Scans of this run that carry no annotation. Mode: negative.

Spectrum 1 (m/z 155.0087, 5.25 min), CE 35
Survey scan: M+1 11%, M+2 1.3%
moz <- c(84.0077, 93.0333, 109.0396, 111.0187, 137.0347, 137.9819, 155.0089)
intensity <- c(44, 40, 51, 999, 21, 75, 77)

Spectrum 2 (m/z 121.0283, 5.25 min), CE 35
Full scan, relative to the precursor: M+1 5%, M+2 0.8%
moz <- c(54.0717, 59.0125, 65.9203, 71.0125, 79.9560, 89.0232, 93.0332, 94.9919, 104.9675, 121.0283)
intensity <- c(26, 39, 25, 206, 27, 49, 82, 53, 24, 999)

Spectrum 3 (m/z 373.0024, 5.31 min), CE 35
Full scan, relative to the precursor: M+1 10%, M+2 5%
moz <- c(62.9628, 80.9732, 199.0368)
intensity <- c(211, 39, 999)

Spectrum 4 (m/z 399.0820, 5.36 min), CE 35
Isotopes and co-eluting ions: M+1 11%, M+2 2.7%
moz <- c(62.9627, 80.9732, 199.0368)
intensity <- c(151, 26, 999)

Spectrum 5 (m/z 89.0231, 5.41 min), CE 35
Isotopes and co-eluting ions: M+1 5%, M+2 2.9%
moz <- c(54.6398, 58.6609, 59.0125, 62.6893, 74.9893, 75.9609)
intensity <- c(94, 90, 224, 77, 999, 137)

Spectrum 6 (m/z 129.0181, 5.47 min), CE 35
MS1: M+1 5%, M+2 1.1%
moz <- c(55.0174, 57.0333, 58.9925, 67.0176, 68.9944, 71.0125, 83.0124, 85.0281, 129.0181)
intensity <- c(25, 421, 563, 999, 405, 32, 39, 190, 108)

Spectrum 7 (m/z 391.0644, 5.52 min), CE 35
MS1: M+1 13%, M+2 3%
moz <- c(57.0333, 62.9626, 71.0125, 85.0281, 101.0231, 129.0180, 191.0188, 199.0368)
intensity <- c(69, 20, 33, 129, 22, 999, 132, 108)

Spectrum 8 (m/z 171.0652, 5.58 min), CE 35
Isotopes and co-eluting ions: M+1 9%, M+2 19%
moz <- c(70.0281, 78.9575, 96.0077, 99.0075, 111.0075, 111.0552, 111.0801, 114.0183, 120.9658, 129.0541, 129.0910, 150.0177, 154.9464, 155.0452)
intensity <- c(39, 65, 41, 42, 51, 50, 42, 68, 57, 61, 106, 77, 999, 164)

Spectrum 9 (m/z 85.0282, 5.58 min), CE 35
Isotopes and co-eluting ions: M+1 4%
moz <- c(65.4135, 72.8364, 81.2231)
intensity <- c(757, 999, 906)

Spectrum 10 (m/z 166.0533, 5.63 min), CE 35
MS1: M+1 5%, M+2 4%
moz <- c(79.9559, 80.9638, 166.0532)
intensity <- c(348, 32, 999)

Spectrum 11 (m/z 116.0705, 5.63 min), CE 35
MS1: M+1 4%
moz <- c(116.0335, 116.0397, 116.0705, 116.1047)
intensity <- c(6, 12, 999, 15)

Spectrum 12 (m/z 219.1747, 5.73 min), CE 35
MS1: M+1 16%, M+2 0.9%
moz <- c(219.0832, 219.1304, 219.1748, 219.2091, 219.2541)
intensity <- c(10, 13, 999, 13, 8)

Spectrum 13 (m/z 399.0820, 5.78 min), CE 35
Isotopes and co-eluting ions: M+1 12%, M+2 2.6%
moz <- c(62.9628, 80.9733, 166.0530, 199.0368)
intensity <- c(164, 24, 20, 999)

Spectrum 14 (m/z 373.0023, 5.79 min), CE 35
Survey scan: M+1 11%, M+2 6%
moz <- c(62.9628, 80.9732, 129.0180, 198.9542, 199.0368, 216.9648)
intensity <- c(209, 39, 83, 134, 999, 31)

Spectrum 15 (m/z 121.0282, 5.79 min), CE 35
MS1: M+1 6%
moz <- c(68.0319, 75.9616, 77.9295, 79.9561, 84.9121, 93.0331, 94.9919, 116.0478, 121.0282)
intensity <- c(23, 27, 24, 40, 27, 89, 73, 26, 999)

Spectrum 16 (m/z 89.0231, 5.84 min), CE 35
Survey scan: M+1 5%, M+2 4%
moz <- c(59.0126, 74.9894, 74.9933, 75.9607)
intensity <- c(277, 999, 137, 115)

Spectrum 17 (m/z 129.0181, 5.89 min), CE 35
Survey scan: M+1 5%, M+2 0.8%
moz <- c(55.0176, 57.0333, 58.9925, 67.0176, 68.9944, 71.0126, 83.0125, 85.0281, 129.0180)
intensity <- c(36, 423, 327, 999, 308, 45, 41, 167, 91)

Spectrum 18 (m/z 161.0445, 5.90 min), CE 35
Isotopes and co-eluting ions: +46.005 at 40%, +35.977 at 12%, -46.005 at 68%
moz <- c(54.0718, 58.6604, 65.6707, 65.7316, 68.3311, 71.6388, 73.2042, 96.9647, 99.7408, 99.8363, 119.0237, 136.7194, 137.4444)
intensity <- c(378, 401, 366, 491, 399, 493, 464, 676, 475, 438, 999, 471, 502)

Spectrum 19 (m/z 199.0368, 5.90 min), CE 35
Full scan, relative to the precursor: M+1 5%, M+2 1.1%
moz <- c(62.9628, 80.9733, 128.9956, 199.0368)
intensity <- c(955, 265, 81, 999)

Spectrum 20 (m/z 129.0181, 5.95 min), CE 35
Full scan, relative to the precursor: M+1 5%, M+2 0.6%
moz <- c(58.0784, 59.0126, 87.0439, 88.0391)
intensity <- c(39, 64, 151, 999)

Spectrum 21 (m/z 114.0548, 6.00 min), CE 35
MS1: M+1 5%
moz <- c(66.0335, 86.0235, 112.0389, 114.0548)
intensity <- c(9, 7, 6, 999)

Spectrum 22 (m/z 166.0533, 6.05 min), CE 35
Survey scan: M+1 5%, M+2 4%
moz <- c(79.9559, 80.9638, 166.0532)
intensity <- c(334, 28, 999)

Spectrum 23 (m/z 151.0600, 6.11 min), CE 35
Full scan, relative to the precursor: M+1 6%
moz <- c(66.0084, 71.0127, 72.0157, 74.8886, 79.9560, 80.9236, 80.9636, 89.0233, 90.0264, 102.0265, 108.0445, 109.0219)
intensity <- c(181, 160, 181, 111, 125, 107, 999, 222, 316, 322, 183, 167)

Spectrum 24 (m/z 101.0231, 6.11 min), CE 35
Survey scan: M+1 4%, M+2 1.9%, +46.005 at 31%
moz <- c(56.9945, 57.0332, 60.9918, 71.0125, 83.0125, 99.0414, 101.0233)
intensity <- c(999, 55, 571, 33, 27, 47, 23)

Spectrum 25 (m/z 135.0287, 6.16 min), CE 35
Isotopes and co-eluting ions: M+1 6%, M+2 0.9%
moz <- c(59.0125, 71.0124, 72.9917, 75.0074, 89.0231, 117.0180, 135.0286)
intensity <- c(43, 35, 160, 999, 37, 94, 752)

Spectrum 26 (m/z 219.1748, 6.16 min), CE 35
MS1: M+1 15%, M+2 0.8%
moz <- c(94.9791, 219.1748)
intensity <- c(5, 999)

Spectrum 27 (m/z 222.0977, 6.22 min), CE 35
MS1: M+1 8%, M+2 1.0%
moz <- c(57.0333, 59.0125, 59.9839, 60.9918, 71.0125, 73.0281, 83.0125, 84.0441, 87.0074, 101.0230, 130.0497)
intensity <- c(78, 120, 103, 999, 114, 400, 37, 35, 62, 346, 118)

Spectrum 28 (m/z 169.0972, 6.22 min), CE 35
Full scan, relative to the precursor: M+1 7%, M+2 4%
moz <- c(66.0332, 68.0126, 71.0124, 81.9520, 82.0283, 125.0595, 125.0958, 169.0971)
intensity <- c(17, 31, 78, 23, 29, 58, 22, 999)

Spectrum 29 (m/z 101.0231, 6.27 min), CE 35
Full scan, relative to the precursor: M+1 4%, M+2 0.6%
moz <- c(57.0332, 59.0124, 59.0237, 73.0277)
intensity <- c(777, 999, 433, 129)

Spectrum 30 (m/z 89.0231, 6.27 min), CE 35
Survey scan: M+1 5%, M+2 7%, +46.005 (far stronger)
moz <- c(51.9339, 59.0125, 74.9894, 75.9607)
intensity <- c(75, 142, 999, 171)

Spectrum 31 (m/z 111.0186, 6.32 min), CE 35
moz <- c(54.1258, 55.7635, 56.0915, 67.0288, 79.7814, 111.0186)
intensity <- c(85, 80, 92, 109, 111, 999)

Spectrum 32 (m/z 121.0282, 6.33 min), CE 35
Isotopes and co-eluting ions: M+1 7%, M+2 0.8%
moz <- c(50.4620, 86.8057, 91.2455, 93.0336, 94.9919, 96.2217, 98.7095, 115.7244, 121.0283)
intensity <- c(22, 33, 31, 92, 57, 29, 33, 33, 999)

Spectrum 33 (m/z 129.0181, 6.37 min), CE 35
moz <- c(57.0332, 58.9925, 67.0176, 68.9944, 71.0127, 74.8898, 85.0281, 87.0551, 129.0181)
intensity <- c(120, 999, 358, 943, 31, 22, 202, 29, 64)

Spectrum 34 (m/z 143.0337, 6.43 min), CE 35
moz <- c(56.9945, 60.9916, 71.0125, 83.0490, 88.0393, 100.9840, 101.0593, 101.0703, 135.0654)
intensity <- c(999, 159, 104, 104, 403, 125, 240, 126, 88)

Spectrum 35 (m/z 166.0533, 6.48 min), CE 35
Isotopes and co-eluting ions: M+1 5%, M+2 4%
moz <- c(79.9560, 80.9638, 166.0532)
intensity <- c(330, 33, 999)

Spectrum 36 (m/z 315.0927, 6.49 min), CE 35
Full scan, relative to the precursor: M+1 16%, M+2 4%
moz <- c(75.0074, 89.0231, 117.0182, 135.0286)
intensity <- c(142, 22, 24, 999)

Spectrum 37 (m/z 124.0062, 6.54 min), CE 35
moz <- c(79.9560, 124.0064)
intensity <- c(404, 999)

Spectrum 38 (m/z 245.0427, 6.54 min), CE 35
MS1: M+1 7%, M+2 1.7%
moz <- c(78.9577, 96.9682, 152.9947, 171.0053, 245.0428)
intensity <- c(327, 23, 999, 505, 438)

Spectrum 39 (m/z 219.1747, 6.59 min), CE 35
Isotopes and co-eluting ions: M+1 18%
moz <- c(148.9996, 157.0107, 175.0215, 219.1748)
intensity <- c(19, 14, 11, 999)

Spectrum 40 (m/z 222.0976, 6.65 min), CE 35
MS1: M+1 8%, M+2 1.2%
moz <- c(57.0332, 59.0125, 59.9839, 60.9918, 71.0125, 73.0281, 83.0127, 84.0442, 87.0074, 101.0231, 130.0497, 161.0991, 166.0535, 207.8217)
intensity <- c(80, 108, 103, 999, 150, 306, 34, 31, 83, 342, 103, 26, 63, 27)

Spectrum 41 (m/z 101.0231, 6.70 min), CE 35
moz <- c(55.0177, 56.9945, 60.9917, 71.0125, 83.0125, 99.0413, 101.0232)
intensity <- c(46, 999, 481, 49, 47, 30, 34)

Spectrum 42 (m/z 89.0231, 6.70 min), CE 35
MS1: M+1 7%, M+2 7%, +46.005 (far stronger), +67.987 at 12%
moz <- c(52.7118, 55.1412, 59.0124, 74.9894, 75.9608, 81.1399, 82.3330, 82.5613)
intensity <- c(96, 105, 155, 999, 156, 117, 100, 121)

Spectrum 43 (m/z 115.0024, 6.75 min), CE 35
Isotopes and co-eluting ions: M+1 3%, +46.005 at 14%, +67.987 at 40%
moz <- c(64.9895, 68.9945, 71.0125, 71.0489, 84.0876, 87.0552, 115.0029)
intensity <- c(20, 43, 999, 46, 21, 24, 77)

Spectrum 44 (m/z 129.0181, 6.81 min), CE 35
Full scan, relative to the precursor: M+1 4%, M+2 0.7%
moz <- c(57.0333, 58.9925, 60.9918, 67.0176, 68.9944, 71.0124, 83.0124, 85.0282, 99.0072, 101.0228, 129.0178)
intensity <- c(424, 574, 21, 999, 483, 54, 53, 742, 31, 27, 184)

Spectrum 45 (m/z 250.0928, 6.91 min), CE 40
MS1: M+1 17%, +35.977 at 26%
moz <- c(59.0125, 66.0336, 68.0492, 71.0125, 73.0281, 84.0441, 88.0391, 89.0231, 92.0492, 98.0600, 101.0231, 109.0282, 110.0598, 130.0497)
intensity <- c(75, 34, 999, 64, 133, 33, 284, 56, 90, 44, 43, 51, 150, 727)

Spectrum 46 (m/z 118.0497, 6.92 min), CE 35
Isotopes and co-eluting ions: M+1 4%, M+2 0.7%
moz <- c(72.0078, 74.0234, 118.0497)
intensity <- c(980, 999, 412)

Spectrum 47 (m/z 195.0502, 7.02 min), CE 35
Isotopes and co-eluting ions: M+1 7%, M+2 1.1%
moz <- c(59.0125, 71.0125, 72.9918, 75.0074, 85.0282, 87.0075, 89.0231, 99.0075, 111.0075, 129.0181, 141.0180, 159.0289, 177.0396, 195.0502)
intensity <- c(124, 90, 59, 999, 56, 113, 190, 47, 38, 238, 41, 42, 299, 780)

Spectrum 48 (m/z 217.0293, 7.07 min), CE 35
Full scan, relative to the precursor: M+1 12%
moz <- c(71.0125, 85.0944, 89.0231, 127.9123, 181.0706, 186.1002)
intensity <- c(388, 215, 494, 234, 999, 261)

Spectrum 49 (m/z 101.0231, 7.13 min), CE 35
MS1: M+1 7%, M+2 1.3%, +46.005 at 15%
moz <- c(57.0333, 59.0125, 59.0237, 59.0488)
intensity <- c(529, 999, 306, 118)

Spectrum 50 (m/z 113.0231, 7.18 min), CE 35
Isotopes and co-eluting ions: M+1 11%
moz <- c(68.9944, 71.0125, 71.0489, 86.0316)
intensity <- c(40, 999, 45, 23)

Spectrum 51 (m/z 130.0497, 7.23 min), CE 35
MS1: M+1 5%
moz <- c(83.8728, 86.0317, 88.0389, 90.0433)
intensity <- c(179, 180, 328, 999)

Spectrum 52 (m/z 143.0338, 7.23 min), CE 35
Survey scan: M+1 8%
moz <- c(56.9945, 59.0125, 71.0125, 83.0488, 84.0441, 87.0076, 99.0073, 101.0593, 109.0391, 115.0024, 118.8939, 125.0339, 127.0499, 128.0338)
intensity <- c(274, 75, 999, 108, 59, 362, 58, 210, 67, 573, 44, 69, 390, 77)

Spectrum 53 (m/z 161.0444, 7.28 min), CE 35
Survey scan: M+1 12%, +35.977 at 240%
moz <- c(59.0125, 65.9775, 71.0125, 72.9918, 73.0191, 86.0313, 96.9652, 103.0024, 107.9354, 115.0294)
intensity <- c(263, 58, 167, 61, 53, 61, 101, 999, 50, 56)

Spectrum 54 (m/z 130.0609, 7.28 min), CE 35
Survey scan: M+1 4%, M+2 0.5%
moz <- c(59.0125, 71.0125, 73.0280, 74.0233, 85.0282, 87.0437, 87.0550, 88.0391, 89.0424, 101.0230, 113.0232)
intensity <- c(21, 54, 55, 64, 155, 83, 71, 518, 999, 24, 66)

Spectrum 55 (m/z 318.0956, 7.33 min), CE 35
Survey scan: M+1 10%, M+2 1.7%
moz <- c(60.9918, 78.9576, 96.9683, 122.9840, 124.9996, 152.9948, 167.0105, 171.0053, 181.0261, 182.0576, 197.0211, 226.0482, 256.0950)
intensity <- c(237, 463, 97, 43, 345, 234, 44, 999, 58, 121, 287, 104, 32)

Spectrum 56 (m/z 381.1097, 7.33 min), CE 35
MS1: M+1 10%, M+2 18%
moz <- c(79.9559, 124.0061, 317.1006)
intensity <- c(37, 999, 37)

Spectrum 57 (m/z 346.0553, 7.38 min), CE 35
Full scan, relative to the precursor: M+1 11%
moz <- c(78.9577, 96.9683, 134.0459, 150.9793, 211.0014, 346.0557)
intensity <- c(999, 361, 136, 58, 25, 45)

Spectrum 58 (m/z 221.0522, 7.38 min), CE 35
moz <- c(52.9643, 92.0330, 93.0334, 137.0229, 137.9657, 152.8160)
intensity <- c(484, 999, 777, 747, 560, 621)

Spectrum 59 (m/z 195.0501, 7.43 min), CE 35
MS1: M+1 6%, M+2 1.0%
moz <- c(59.0125, 71.0125, 72.9917, 75.0074, 85.0281, 87.0074, 89.0231, 99.0074, 111.0073, 129.0180, 141.0181, 159.0287, 177.0394, 195.0501)
intensity <- c(113, 104, 65, 999, 57, 133, 140, 114, 42, 388, 29, 79, 211, 786)

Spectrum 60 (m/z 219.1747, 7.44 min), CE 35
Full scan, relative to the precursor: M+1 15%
moz <- c(219.0995, 219.1749, 219.2200, 219.2589)
intensity <- c(6, 999, 8, 12)

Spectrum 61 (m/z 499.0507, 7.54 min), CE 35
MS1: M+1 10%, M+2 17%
moz <- c(124.0061)
intensity <- c(999)

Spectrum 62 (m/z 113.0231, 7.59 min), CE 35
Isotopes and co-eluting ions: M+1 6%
moz <- c(68.9942, 71.0125, 71.0487, 86.0317, 97.0281)
intensity <- c(134, 999, 127, 57, 58)

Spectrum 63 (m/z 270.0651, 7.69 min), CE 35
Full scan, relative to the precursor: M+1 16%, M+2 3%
moz <- c(63.9611, 64.9689, 79.9559, 82.0285, 84.0441, 86.0598, 108.0112, 124.0061, 150.0219)
intensity <- c(208, 162, 95, 21, 63, 155, 87, 999, 699)

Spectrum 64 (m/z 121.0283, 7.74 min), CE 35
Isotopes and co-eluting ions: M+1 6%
moz <- c(93.0331, 94.9918, 100.9548, 121.0282)
intensity <- c(76, 50, 21, 999)

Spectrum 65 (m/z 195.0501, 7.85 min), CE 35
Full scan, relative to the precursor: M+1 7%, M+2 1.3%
moz <- c(59.0126, 71.0125, 72.9917, 75.0074, 85.0281, 87.0074, 89.0232, 99.0074, 101.0229, 111.0075, 129.0180, 159.0289, 177.0395, 195.0502)
intensity <- c(79, 93, 61, 999, 65, 143, 75, 230, 28, 43, 508, 211, 35, 672)

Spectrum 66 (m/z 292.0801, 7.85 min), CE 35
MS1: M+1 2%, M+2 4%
moz <- c(79.9559, 80.9638, 124.0061, 137.0094, 168.0235)
intensity <- c(67, 84, 61, 39, 999)

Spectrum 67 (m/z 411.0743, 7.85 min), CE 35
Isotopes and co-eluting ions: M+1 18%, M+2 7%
moz <- c(79.9557, 80.9638, 124.0061, 166.0168, 286.0601)
intensity <- c(26, 24, 50, 999, 29)

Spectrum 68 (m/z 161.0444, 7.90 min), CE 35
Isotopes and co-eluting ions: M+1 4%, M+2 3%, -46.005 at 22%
moz <- c(59.0125, 61.0248, 75.0073, 96.9644, 103.0023, 140.1129)
intensity <- c(350, 244, 537, 671, 999, 271)

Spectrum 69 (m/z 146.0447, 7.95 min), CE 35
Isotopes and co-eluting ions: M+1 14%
moz <- c(102.0546, 128.0339, 146.0446)
intensity <- c(999, 541, 370)

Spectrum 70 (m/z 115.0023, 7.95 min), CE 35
moz <- c(60.9918, 72.9683, 73.0282, 74.9923, 99.0078, 99.9243)
intensity <- c(999, 349, 847, 107, 117, 214)

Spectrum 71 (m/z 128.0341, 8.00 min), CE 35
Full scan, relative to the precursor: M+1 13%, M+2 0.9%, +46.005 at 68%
moz <- c(61.0335, 66.0334, 79.9559, 82.0282, 100.9868, 128.0340)
intensity <- c(9, 14, 17, 20, 10, 999)

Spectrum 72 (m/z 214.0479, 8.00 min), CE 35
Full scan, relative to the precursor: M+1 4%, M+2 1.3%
moz <- c(78.9576, 140.0105, 152.9947, 171.0051, 214.0480)
intensity <- c(590, 999, 247, 29, 381)

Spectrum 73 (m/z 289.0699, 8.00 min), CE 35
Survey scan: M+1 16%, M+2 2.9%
moz <- c(79.9559, 80.9638, 81.9516, 82.9596, 124.0062, 136.0061, 137.0097, 166.0169, 167.0202, 168.0127, 168.0240, 169.0148)
intensity <- c(132, 174, 25, 26, 99, 40, 35, 999, 131, 121, 939, 140)

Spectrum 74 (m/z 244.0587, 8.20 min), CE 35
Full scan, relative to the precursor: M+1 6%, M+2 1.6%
moz <- c(60.9918, 78.9577, 95.9605, 96.9683, 122.9840, 138.9789, 152.0108)
intensity <- c(629, 999, 283, 714, 269, 38, 198)

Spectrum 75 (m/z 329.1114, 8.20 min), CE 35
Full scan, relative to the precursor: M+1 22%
moz <- c(102.0547, 128.0340, 146.0447)
intensity <- c(279, 326, 999)

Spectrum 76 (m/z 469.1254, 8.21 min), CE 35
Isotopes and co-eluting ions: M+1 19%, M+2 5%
moz <- c(79.9556, 124.0059, 166.0168, 286.0599)
intensity <- c(23, 34, 999, 36)

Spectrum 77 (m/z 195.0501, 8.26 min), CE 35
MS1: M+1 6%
moz <- c(59.0125, 71.0125, 72.9918, 75.0074, 85.0281, 87.0074, 89.0231, 99.0073, 111.0075, 129.0180, 159.0288, 176.8942, 177.0391, 195.0500)
intensity <- c(76, 80, 73, 999, 64, 133, 101, 180, 52, 488, 169, 74, 45, 680)

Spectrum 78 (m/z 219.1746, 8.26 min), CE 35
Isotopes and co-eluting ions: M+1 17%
moz <- c(219.0914, 219.1749, 219.2484, 219.2722)
intensity <- c(12, 999, 6, 7)

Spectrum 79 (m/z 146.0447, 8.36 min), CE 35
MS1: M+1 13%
moz <- c(102.0547, 128.0341, 146.0448)
intensity <- c(999, 546, 428)

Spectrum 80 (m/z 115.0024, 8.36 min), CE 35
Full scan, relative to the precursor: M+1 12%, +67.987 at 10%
moz <- c(59.0125, 68.9945, 71.0125, 71.0489, 72.0158, 87.0076, 97.9420, 115.0026)
intensity <- c(48, 44, 999, 73, 69, 32, 28, 69)

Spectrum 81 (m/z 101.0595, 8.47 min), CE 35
moz <- c(57.0333, 59.0126, 59.0238, 59.0486)
intensity <- c(577, 999, 176, 117)

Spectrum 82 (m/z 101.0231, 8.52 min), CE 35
moz <- c(55.0175, 56.9945, 60.9918, 71.0126, 83.0125, 99.0413, 101.0230)
intensity <- c(55, 999, 542, 47, 44, 32, 44)

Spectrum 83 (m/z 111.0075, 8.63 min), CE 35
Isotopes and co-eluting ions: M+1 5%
moz <- c(52.0668, 68.9944, 69.0331, 69.0523)
intensity <- c(94, 999, 156, 89)

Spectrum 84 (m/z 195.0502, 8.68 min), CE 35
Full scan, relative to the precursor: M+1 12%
moz <- c(71.0125, 75.0075, 80.9639, 129.0184, 143.1187, 159.0288, 195.0503)
intensity <- c(167, 999, 315, 589, 158, 292, 725)

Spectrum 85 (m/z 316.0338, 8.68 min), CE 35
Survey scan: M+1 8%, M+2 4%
moz <- c(79.9556, 80.9638, 124.0061, 140.0339, 152.0013, 173.0080, 207.9916, 219.9915, 238.0022, 250.0022, 262.0022, 298.0233)
intensity <- c(21, 60, 999, 23, 54, 37, 22, 226, 95, 32, 56, 294)

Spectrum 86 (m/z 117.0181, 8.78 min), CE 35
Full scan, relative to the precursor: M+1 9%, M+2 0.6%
moz <- c(73.0282, 99.0074, 117.0181)
intensity <- c(999, 99, 250)

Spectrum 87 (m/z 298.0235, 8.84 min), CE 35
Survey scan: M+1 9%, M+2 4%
moz <- c(65.9389, 72.9743, 74.0237, 82.9595, 96.9682, 124.0061, 125.0099, 126.0020, 132.0287, 140.0351, 142.9986, 153.9976, 221.9883, 239.9995)
intensity <- c(33, 30, 38, 106, 162, 386, 37, 999, 74, 34, 34, 54, 138, 53)

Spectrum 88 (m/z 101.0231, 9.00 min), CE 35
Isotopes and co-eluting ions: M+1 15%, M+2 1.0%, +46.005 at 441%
moz <- c(56.9945, 57.0331, 60.9918, 70.0052, 71.0126, 73.0282, 83.0125, 99.0414, 101.0231)
intensity <- c(999, 52, 505, 22, 28, 39, 21, 25, 237)

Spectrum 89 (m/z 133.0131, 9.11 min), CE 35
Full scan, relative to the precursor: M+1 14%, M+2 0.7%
moz <- c(71.0125, 72.9918, 89.0231, 115.0024, 133.0129)
intensity <- c(430, 88, 66, 999, 395)

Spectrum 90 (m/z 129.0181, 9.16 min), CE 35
moz <- c(57.0331, 58.9925, 67.0176, 68.9944, 71.0125, 83.0124, 85.0283, 111.0077, 129.0172)
intensity <- c(102, 999, 157, 838, 27, 55, 123, 43, 33)

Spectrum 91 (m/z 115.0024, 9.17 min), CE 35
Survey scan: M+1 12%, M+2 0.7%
moz <- c(59.0125, 68.9942, 71.0125, 71.0489, 74.9133, 115.0024)
intensity <- c(30, 68, 999, 80, 21, 91)

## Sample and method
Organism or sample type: Mus musculus
Mass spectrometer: Thermo Q Exactive Orbitrap
This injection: time: embryonic day 15; treatment: 13C-glucose infusion of dam for 3 hours; genotype: Akita diabetic dam; health: diabetic pregnancy (hyperglycemic); material: fetal heart
Study: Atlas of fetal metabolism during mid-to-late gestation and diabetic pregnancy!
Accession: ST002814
